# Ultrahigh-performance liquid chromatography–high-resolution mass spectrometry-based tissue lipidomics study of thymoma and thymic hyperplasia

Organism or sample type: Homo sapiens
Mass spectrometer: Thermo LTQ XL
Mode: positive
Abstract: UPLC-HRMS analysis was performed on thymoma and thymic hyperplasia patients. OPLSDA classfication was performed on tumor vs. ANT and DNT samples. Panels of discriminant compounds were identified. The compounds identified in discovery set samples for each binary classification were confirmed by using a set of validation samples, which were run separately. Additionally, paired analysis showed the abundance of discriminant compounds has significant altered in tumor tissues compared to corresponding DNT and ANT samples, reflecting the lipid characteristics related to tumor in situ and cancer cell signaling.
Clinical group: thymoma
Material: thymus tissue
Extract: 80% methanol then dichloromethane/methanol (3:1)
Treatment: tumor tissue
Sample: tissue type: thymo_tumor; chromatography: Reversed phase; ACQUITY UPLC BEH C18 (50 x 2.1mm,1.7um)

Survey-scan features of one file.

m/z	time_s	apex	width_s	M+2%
118.086	8	1.4e5	5	-
102.127	12	3.1e5	9	-
102.127	14	3.4e5	6	-
102.127	18	3.3e5	6	-
102.127	21	3.7e5	10	-
296.215	29	2.6e7	4	-
375.262	29	5.1e6	4	-
289.207	29	5.4e5	4	-
368.253	29	2.1e5	4	-
288.218	29	1.5e5	4	-
577.403	29	1.4e5	9	-
104.106	30	4.1e7	3	-
104.106	31	6.0e7	4	-
204.123	31	5.6e6	6	-
749.517	31	3.5e6	6	3
137.045	31	1.0e6	3	-
174.938	31	9.9e5	3	-
218.138	31	3.2e5	5	-
321.199	31	1.8e5	4	-
104.106	31	7.0e7	4	-
591.422	31	1.9e7	7	5
162.112	31	4.5e6	7	-
132.101	31	1.6e6	4	-
126.021	31	7.6e5	6	-
232.154	31	5.1e5	6	-
269.088	31	1.8e5	7	-
105.110	32	3.5e6	5	-
132.076	32	1.1e6	6	-
292.181	32	1.1e6	5	-
158.964	32	8.8e5	5	-
146.117	32	3.2e5	6	-
163.977	32	2.3e5	5	-
143.048	32	1.9e5	7	-
185.959	32	1.7e5	4	-
104.106	33	6.6e7	4	-
174.938	33	2.5e6	5	-
137.045	33	1.5e6	4	-
116.070	33	7.9e5	3	-
175.001	33	6.5e5	5	-
148.060	33	5.3e5	5	-
